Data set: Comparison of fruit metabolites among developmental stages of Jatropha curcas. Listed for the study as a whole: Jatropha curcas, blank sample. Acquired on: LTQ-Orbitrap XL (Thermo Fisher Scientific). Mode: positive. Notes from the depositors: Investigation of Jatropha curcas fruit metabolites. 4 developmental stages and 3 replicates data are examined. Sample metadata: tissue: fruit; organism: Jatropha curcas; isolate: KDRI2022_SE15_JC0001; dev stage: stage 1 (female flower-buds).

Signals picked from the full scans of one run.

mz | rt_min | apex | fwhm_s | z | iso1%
439.357 | 42.22 | 6.0e5 | 13 | 1 | 35
457.367 | 42.22 | 3.8e5 | 13 | 1 | 32
421.346 | 42.22 | 8.5e4 | 12 | 1 | 35
235.187 | 42.22 | 5.9e4 | 63 | - | -
710.424 | 42.38 | 6.4e4 | 47 | - | -
293.211 | 42.44 | 4.9e5 | 15 | 1 | 17
275.200 | 42.44 | 1.8e5 | 13 | 1 | 19
605.495 | 42.44 | 1.2e5 | 11 | 1 | 38
311.221 | 42.44 | 1.1e5 | 13 | 1 | 20
811.919 | 42.47 | 3.0e5 | 977 | - | -
333.203 | 42.47 | 1.8e5 | 13 | 1 | 18
834.407 | 42.47 | 6.3e4 | 258 | - | -
347.162 | 42.56 | 4.1e5 | 11 | 1 | 17
340.248 | 42.56 | 1.1e5 | 13 | - | -
639.386 | 42.56 | 6.4e4 | 9 | - | -
326.232 | 42.60 | 4.2e5 | 11 | 1 | 18
291.195 | 42.60 | 1.3e5 | 13 | 1 | 24
541.615 | 42.66 | 1.1e5 | 211 | - | -
347.219 | 42.78 | 4.0e5 | 13 | 1 | 20
293.211 | 42.78 | 2.9e5 | 13 | - | -
325.237 | 42.78 | 2.2e5 | 13 | 1 | 19
819.525 | 42.78 | 8.5e4 | 15 | 1 | 60
363.193 | 42.78 | 7.4e4 | 13 | - | -
235.175 | 42.78 | 6.0e4 | 26 | - | -
509.279 | 42.85 | 5.9e4 | 36 | 1 | 39
487.297 | 42.94 | 8.2e4 | 34 | 1 | 33
504.324 | 42.97 | 1.3e5 | 38 | 1 | 30
812.419 | 43.00 | 8.7e4 | 834 | - | -
333.203 | 43.03 | 2.1e5 | 11 | 1 | 19
429.261 | 43.06 | 5.9e5 | 11 | 1 | 23
445.235 | 43.06 | 1.3e5 | 13 | 1 | 32
424.306 | 43.09 | 1.1e5 | 11 | 1 | 27
619.381 | 43.09 | 8.0e4 | 13 | 1 | 45
513.306 | 43.12 | 1.3e5 | 12 | 1 | 31
548.343 | 43.12 | 9.3e4 | 12 | 1 | 28
722.460 | 43.12 | 5.8e4 | 44 | - | -
337.274 | 43.16 | 2.1e5 | 21 | 1 | 21
579.293 | 43.19 | 3.3e5 | 21 | 1 | 29
614.330 | 43.19 | 2.6e5 | 21 | 1 | 32
619.285 | 43.19 | 1.8e5 | 23 | 1 | 25
909.589 | 43.19 | 1.5e5 | 21 | 1 | 52
1108.563 | 43.19 | 5.9e4 | 23 | 2 | 103
407.279 | 43.32 | 3.1e5 | 12 | 1 | 27
331.167 | 43.38 | 3.8e5 | 17 | 1 | 20
275.201 | 43.38 | 3.5e5 | 17 | 1 | 20
607.397 | 43.38 | 1.6e5 | 13 | 1 | 39
324.253 | 43.38 | 5.7e4 | 17 | 1 | 24
449.287 | 43.41 | 9.2e4 | 11 | 1 | 19
555.293 | 43.41 | 7.4e4 | 15 | 1 | 22
534.364 | 43.45 | 3.3e5 | 13 | 1 | 27
539.319 | 43.45 | 2.2e5 | 15 | 1 | 30
499.326 | 43.45 | 1.7e5 | 11 | 1 | 26
355.284 | 43.45 | 8.1e4 | 15 | 1 | 26
235.175 | 43.45 | 7.9e4 | 13 | - | -
363.251 | 43.51 | 1.5e5 | 9 | 1 | 17
342.264 | 43.66 | 2.4e5 | 11 | - | -
363.193 | 43.66 | 2.3e5 | 11 | 1 | 18
325.237 | 43.66 | 1.2e5 | 21 | 1 | 15
476.277 | 43.79 | 1.2e5 | 24 | 1 | 23
821.406 | 43.79 | 6.2e4 | 100 | - | -
506.324 | 43.94 | 4.4e5 | 20 | 1 | 29
528.306 | 43.94 | 4.0e5 | 20 | 1 | 25
544.280 | 43.98 | 6.1e4 | 20 | 1 | 27
393.261 | 44.10 | 3.4e5 | 13 | 1 | 22
353.269 | 44.10 | 1.6e5 | 13 | 1 | 23
354.319 | 44.10 | 1.3e5 | 232 | - | -
539.097 | 44.10 | 8.9e4 | 15 | 1 | 34
409.235 | 44.10 | 6.2e4 | 13 | 1 | 22
235.176 | 44.13 | 6.1e4 | 48 | - | -
295.227 | 44.16 | 2.1e5 | 15 | 1 | 19
607.511 | 44.16 | 8.0e4 | 15 | 1 | 36
539.319 | 44.16 | 6.0e4 | 11 | 1 | 25
327.078 | 44.19 | 5.9e4 | 13 | - | -
328.248 | 44.22 | 1.3e5 | 13 | 1 | 20
311.221 | 44.22 | 1.2e5 | 11 | 1 | 15
454.293 | 44.25 | 1.4e5 | 15 | 1 | 21
349.177 | 44.25 | 1.2e5 | 13 | 1 | 20
819.415 | 44.25 | 7.0e4 | 140 | - | -
342.264 | 44.25 | 6.7e4 | 13 | - | -
293.211 | 44.28 | 5.2e5 | 13 | 1 | 17
315.193 | 44.28 | 4.0e5 | 13 | 1 | 17
331.167 | 44.28 | 7.2e4 | 11 | - | -
321.242 | 44.34 | 1.1e5 | 11 | 1 | 14
777.515 | 44.34 | 5.9e4 | 15 | - | -
393.261 | 44.44 | 5.0e5 | 11 | 1 | 20
353.269 | 44.44 | 2.0e5 | 11 | 1 | 25
388.306 | 44.44 | 6.8e4 | 11 | 1 | 32
409.235 | 44.47 | 1.1e5 | 11 | 1 | 17
235.175 | 44.56 | 6.1e4 | 35 | - | -
244.191 | 44.68 | 1.2e5 | 58 | - | -
293.211 | 44.75 | 9.6e4 | 15 | - | -
349.235 | 44.78 | 7.4e4 | 11 | - | -
315.193 | 44.78 | 5.8e4 | 13 | 1 | 19
358.368 | 44.84 | 2.7e5 | 82 | - | -
408.308 | 44.84 | 1.3e5 | 53 | 1 | 23
235.186 | 44.84 | 8.0e4 | 18 | 1 | 14
235.175 | 44.84 | 7.3e4 | 43 | - | -
424.282 | 44.84 | 6.4e4 | 44 | 1 | 23
607.290 | 44.87 | 1.7e5 | 13 | 1 | 36
365.269 | 44.87 | 8.6e4 | 15 | 1 | 21
